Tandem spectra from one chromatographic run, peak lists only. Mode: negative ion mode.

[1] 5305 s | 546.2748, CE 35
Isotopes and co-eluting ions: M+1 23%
mz_array = [281.1293,478.3853,528.4646]
intensity_array = [4,100,2]

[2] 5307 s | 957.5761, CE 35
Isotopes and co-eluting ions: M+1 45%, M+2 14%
mz_array = [446.5374,478.2155,562.1153,585.4740,651.5671,667.0638,861.6611,877.2130,882.6255,894.8071,913.4786]
intensity_array = [12,9,17,21,33,8,90,100,56,20,56]

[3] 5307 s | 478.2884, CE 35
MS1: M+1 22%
mz_array = [196.0514,282.2774]
intensity_array = [2,100]

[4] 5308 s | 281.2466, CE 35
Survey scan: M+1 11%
mz_array = [149.0004,158.0991,161.1315,197.0680,209.0837,209.9526,223.1906,234.9443,237.1625,238.0101,239.2794,243.7988,244.9585,245.9236,253.1432,263.1594,263.9066,265.0132,266.1133,267.1375]
intensity_array = [3,3,3,12,22,5,6,32,57,5,38,67,36,67,23,100,3,77,28,15]

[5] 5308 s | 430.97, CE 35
mz_array = [168.9051,199.0144,204.8907,230.9802,233.2331,263.2838,281.0947,310.9437,327.3163,337.2507,339.2668,340.3510,341.1744,342.3486,345.2668,351.3858,358.1419,372.0480,374.1444,375.0960,385.3083,386.2160,387.3992,395.3995,411.1882,412.6845,413.4529,424.2472]
intensity_array = [47,15,8,16,9,10,63,17,9,7,15,14,24,91,7,7,11,10,28,9,20,13,19,40,14,100,85,13]

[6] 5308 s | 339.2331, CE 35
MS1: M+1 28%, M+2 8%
mz_array = [128.9937,182.9725,184.0203,197.0314,223.2014,226.2376,239.1049,253.2390,255.1771,268.9951,271.3288,275.2837,277.1294,295.2175,296.0103,303.1825,321.2003,321.9398,323.2829]
intensity_array = [3,60,3,5,2,3,2,2,3,3,4,3,5,18,4,2,100,4,43]

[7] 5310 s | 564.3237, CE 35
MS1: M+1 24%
mz_array = [504.3589]
intensity_array = [100]

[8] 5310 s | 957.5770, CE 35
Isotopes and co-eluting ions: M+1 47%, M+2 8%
mz_array = [306.9462,375.1410,379.1137,437.3896,612.5378,627.6339,634.4427,637.1448,657.3430,692.9099,858.7944,861.6943,911.4449,921.5541,922.7073,930.9842,940.1085,949.6055]
intensity_array = [7,35,29,18,18,11,8,11,98,45,18,21,31,14,63,100,41,23]

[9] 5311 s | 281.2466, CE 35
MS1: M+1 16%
mz_array = [126.9319,187.1746,195.1886,209.0168,211.0143,223.2052,225.2569,235.0003,237.1426,238.0966,243.7934,246.0097,253.3138,263.2089,264.0559,265.0699,266.2003,274.8316]
intensity_array = [2,6,3,2,5,10,9,7,34,6,8,22,4,100,8,35,7,2]

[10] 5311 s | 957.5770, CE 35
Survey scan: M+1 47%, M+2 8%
mz_array = [478.3642,479.3599,594.1852,628.5408,630.8647,922.4331,932.4680,941.1609]
intensity_array = [41,41,100,36,74,19,31,76]

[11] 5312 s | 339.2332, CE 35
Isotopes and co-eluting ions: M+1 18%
mz_array = [183.0250,184.0442,197.0401,198.1483,253.2467,271.1632,275.3179,285.3419,293.0634,295.3101,296.3416,303.0962,307.3442,311.2882,321.2727,321.9886,323.3311]
intensity_array = [56,6,10,6,3,4,5,10,4,3,5,4,3,3,100,3,32]

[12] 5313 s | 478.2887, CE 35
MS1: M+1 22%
mz_array = [281.2699]
intensity_array = [100]

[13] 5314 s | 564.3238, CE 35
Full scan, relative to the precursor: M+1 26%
mz_array = [504.3574]
intensity_array = [100]

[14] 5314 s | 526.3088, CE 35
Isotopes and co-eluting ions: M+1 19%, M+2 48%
mz_array = [466.4021,471.9722,479.9929,488.1751,490.1029,508.0732,509.2599,510.9435]
intensity_array = [100,2,3,4,5,8,10,3]

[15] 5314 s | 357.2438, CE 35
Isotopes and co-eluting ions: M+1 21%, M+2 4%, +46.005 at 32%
mz_array = [157.2053,243.1946,257.1658,273.0710,285.2608,299.2536,323.2741,339.2536,339.9654,341.3136]
intensity_array = [2,2,3,2,4,3,8,100,3,20]

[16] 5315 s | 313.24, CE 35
mz_array = [116.9225,129.0596,170.9649,181.2312,183.0410,184.1615,185.1871,197.1931,207.1158,213.1671,247.2090,248.9870,251.2614,253.2869,254.9699,256.0385,265.0280,267.2203,268.0527,269.1983,272.8451,277.2499,281.8841,285.3290,295.2296,296.2262,299.0299]
intensity_array = [2,11,8,2,5,4,18,29,4,8,4,6,36,52,11,3,4,19,2,26,5,4,2,3,100,2,4]

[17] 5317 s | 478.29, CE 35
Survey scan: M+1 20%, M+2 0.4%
mz_array = [281.2789]
intensity_array = [100]

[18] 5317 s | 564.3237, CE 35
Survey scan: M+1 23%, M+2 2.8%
mz_array = [504.3737]
intensity_array = [100]

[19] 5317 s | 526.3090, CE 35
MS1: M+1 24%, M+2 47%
mz_array = [373.2975,439.0518,452.2120,466.3688,470.2951,488.2601,508.3204,509.2690,521.2067]
intensity_array = [3,3,5,100,2,3,9,10,3]

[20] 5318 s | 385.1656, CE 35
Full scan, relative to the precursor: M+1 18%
mz_array = [305.2614,306.2879,366.8171]
intensity_array = [100,3,3]

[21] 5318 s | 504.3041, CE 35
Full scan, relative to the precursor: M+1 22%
mz_array = [224.0358,242.1073,279.2657,468.3028,469.3967,485.8958]
intensity_array = [4,3,100,12,4,3]

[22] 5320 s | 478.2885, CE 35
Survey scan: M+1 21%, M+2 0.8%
mz_array = [281.3531]
intensity_array = [100]

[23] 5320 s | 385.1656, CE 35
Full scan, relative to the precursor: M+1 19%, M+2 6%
mz_array = [305.2485,367.2363]
intensity_array = [100,7]

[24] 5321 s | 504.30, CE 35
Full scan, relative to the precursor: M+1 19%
mz_array = [224.1384,242.0524,242.7840,251.9478,252.9101,270.8875,277.8479,298.2200,349.6554,384.1941,390.2570,415.4352,432.0516,439.3720,458.2832,463.4575,465.4902,468.1925,469.1277,480.9697,486.0772]
intensity_array = [3,6,3,3,3,2,2,6,3,6,7,8,6,2,11,17,8,100,23,2,20]

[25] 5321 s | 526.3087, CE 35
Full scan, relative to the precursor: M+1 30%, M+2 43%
mz_array = [407.1603,444.4213,466.3387,467.2026,470.2280,483.2145,488.2760,508.1476,509.2047]
intensity_array = [3,3,100,4,8,3,4,13,10]

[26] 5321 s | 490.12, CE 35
mz_array = [394.2611,447.3306,452.1465,454.2633,472.3865]
intensity_array = [3,2,5,100,4]

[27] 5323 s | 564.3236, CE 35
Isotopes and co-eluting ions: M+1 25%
mz_array = [504.6033,505.3654]
intensity_array = [20,100]

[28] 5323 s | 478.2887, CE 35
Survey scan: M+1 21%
mz_array = [196.0395,214.0149,281.2814,282.3349]
intensity_array = [2,2,100,37]

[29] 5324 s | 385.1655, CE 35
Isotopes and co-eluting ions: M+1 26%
mz_array = [305.2393,367.3521]
intensity_array = [100,5]

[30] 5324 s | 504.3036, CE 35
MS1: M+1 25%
mz_array = [224.0141,279.2572,468.2437,469.5497,486.2153]
intensity_array = [3,100,6,2,5]

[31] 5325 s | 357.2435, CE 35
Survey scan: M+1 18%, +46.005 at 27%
mz_array = [184.9211,198.9852,201.2129,215.2521,243.1889,257.2625,285.2460,297.0757,299.3396,313.1097,323.2347,337.3456,339.2936,341.3252]
intensity_array = [3,3,3,3,3,4,3,2,5,2,6,2,100,16]

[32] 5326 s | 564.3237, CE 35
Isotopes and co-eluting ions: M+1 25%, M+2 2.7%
mz_array = [504.5134,505.3703]
intensity_array = [19,100]

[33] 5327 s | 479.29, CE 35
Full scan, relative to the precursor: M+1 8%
mz_array = [195.9954,281.2845,282.2968]
intensity_array = [2,100,49]

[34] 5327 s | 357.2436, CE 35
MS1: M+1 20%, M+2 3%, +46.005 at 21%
mz_array = [187.0958,215.2206,229.1459,243.1991,255.2191,269.2756,271.3091,285.2610,287.2230,297.3675,299.2929,311.1762,313.2310,315.1651,323.3874,339.3591,340.1335,341.2918]
intensity_array = [3,3,2,2,4,3,3,6,3,4,4,2,3,2,2,100,3,19]

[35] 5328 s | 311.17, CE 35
mz_array = [156.0995,170.0544,183.0115,184.0342,196.8692,198.1436,225.0448,239.1843,240.1136,247.2427,249.2228,250.9554,267.3234,293.3256,294.1982]
intensity_array = [2,3,100,21,6,5,3,3,2,9,38,2,8,32,3]

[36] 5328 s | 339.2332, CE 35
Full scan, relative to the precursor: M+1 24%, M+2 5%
mz_array = [177.0430,182.9541,184.0414,197.0506,211.1239,226.0776,239.1817,255.1534,271.2943,275.3452,295.1564,296.1406,303.0399,304.1442,321.3125,322.0506,323.2896]
intensity_array = [2,55,5,10,2,4,3,3,5,2,7,2,5,4,100,4,36]

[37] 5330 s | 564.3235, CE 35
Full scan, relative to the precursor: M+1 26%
mz_array = [279.9531,504.4185,505.3795,529.3795,555.8648]
intensity_array = [2,16,100,2,2]

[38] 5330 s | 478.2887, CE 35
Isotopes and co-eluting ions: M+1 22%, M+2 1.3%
mz_array = [281.2238,282.3058,315.1823,443.1852,461.0748]
intensity_array = [100,94,2,2,2]

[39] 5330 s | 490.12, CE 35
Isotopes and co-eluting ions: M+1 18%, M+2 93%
mz_array = [444.3243,452.1217,454.1838,455.2697,471.2974,472.3408]
intensity_array = [3,2,100,6,3,3]

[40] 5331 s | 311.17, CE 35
mz_array = [170.0406,183.0200,184.0025,184.9066,197.0472,197.9785,224.9893,226.2450,239.2970,247.2623,249.2162,267.2315,293.2164]
intensity_array = [6,100,22,4,16,9,2,2,10,8,40,11,59]

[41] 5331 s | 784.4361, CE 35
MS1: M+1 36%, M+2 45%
mz_array = [452.9636,454.3052,737.9865,740.2155,748.5504,765.5670,767.6640]
intensity_array = [4,100,3,3,24,3,4]

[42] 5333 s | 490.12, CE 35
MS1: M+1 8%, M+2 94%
mz_array = [417.3028,452.0857,454.2493,472.2858]
intensity_array = [2,2,100,6]

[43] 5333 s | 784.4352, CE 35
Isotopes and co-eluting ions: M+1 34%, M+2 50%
mz_array = [439.2352,454.2951,466.5644,748.3098,748.9370]
intensity_array = [5,100,2,11,6]

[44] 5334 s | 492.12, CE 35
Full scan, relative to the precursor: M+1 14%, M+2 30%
mz_array = [454.1656,455.2174,456.3485,473.4085]
intensity_array = [42,27,100,5]

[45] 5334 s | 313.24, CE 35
mz_array = [115.0179,129.8727,130.8511,135.0360,184.2349,185.0631,186.2198,199.1768,211.1894,213.2689,216.9452,219.0845,235.0293,237.0951,241.3019,253.2720,254.0049,269.1730,270.3099,277.2632,295.2103,297.1979]
intensity_array = [4,2,3,3,2,6,3,16,3,11,5,5,4,10,10,65,2,27,6,5,100,5]

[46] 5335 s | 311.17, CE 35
mz_array = [141.1315,170.1892,182.9773,184.0572,197.0072,198.0193,212.0870,217.1375,225.1690,247.1043,249.2360,251.2951,265.1059,267.0492,293.2198]
intensity_array = [2,3,100,14,6,9,2,4,2,10,29,3,3,16,49]

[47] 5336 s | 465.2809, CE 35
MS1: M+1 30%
mz_array = [148.9148,156.9170,175.1269,193.1444,223.1492,234.2086,279.1175,324.1799,325.3827,351.2953,376.0714,387.0096,397.3447,398.9706,403.2616,406.7888,407.4521,412.9555,419.2837,419.9225,421.0700,421.7328,423.2934,429.5183,436.9856,447.3497,448.3268,449.3909]
intensity_array = [4,11,4,25,5,2,5,2,3,3,7,2,8,11,9,6,11,8,7,8,12,25,7,6,7,100,33,28]

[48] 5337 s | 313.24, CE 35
mz_array = [93.0258,157.1844,161.1849,182.8165,185.0290,197.1691,209.1016,211.2324,213.1064,226.0652,227.2306,241.1149,253.2863,255.0995,267.1595,269.3087,270.2846,277.0136,283.1790,285.2149,295.2977,296.0823,297.2053]
intensity_array = [3,4,3,6,16,11,3,6,15,3,4,10,26,10,6,23,6,3,3,4,100,4,5]

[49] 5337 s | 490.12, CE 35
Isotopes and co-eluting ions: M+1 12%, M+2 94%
mz_array = [452.1257,454.2057,455.1472,473.1381]
intensity_array = [2,100,5,2]

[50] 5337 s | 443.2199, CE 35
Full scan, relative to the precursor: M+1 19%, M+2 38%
mz_array = [143.0101,192.9096,217.1344,242.8903,259.1976,293.1734,315.2884,317.0679,324.7362,335.3636,337.1866,339.3155,353.2135,355.4352,380.7265,387.3669,388.3352,389.2995,397.3972,401.2632,407.1704,408.4492,415.4449,424.9724,425.7909,427.1106,428.8062,434.3400]
intensity_array = [24,12,12,34,40,33,15,17,13,57,12,12,100,18,18,65,58,45,88,16,28,12,16,64,37,18,12,26]

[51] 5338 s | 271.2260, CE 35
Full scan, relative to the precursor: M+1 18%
mz_array = [102.8514,155.0466,171.1720,194.7949,197.0420,199.1021,209.1428,212.9636,227.1590,235.2861,237.2205,251.2950,253.2121,255.1888]
intensity_array = [4,9,2,2,3,6,5,8,17,18,4,6,100,8]

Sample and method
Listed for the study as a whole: food metagenome, blank sample
Acquired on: LTQ-FT (Thermo Fisher Scientific)
This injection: food: Liquid milk; organism: food metagenome
Title: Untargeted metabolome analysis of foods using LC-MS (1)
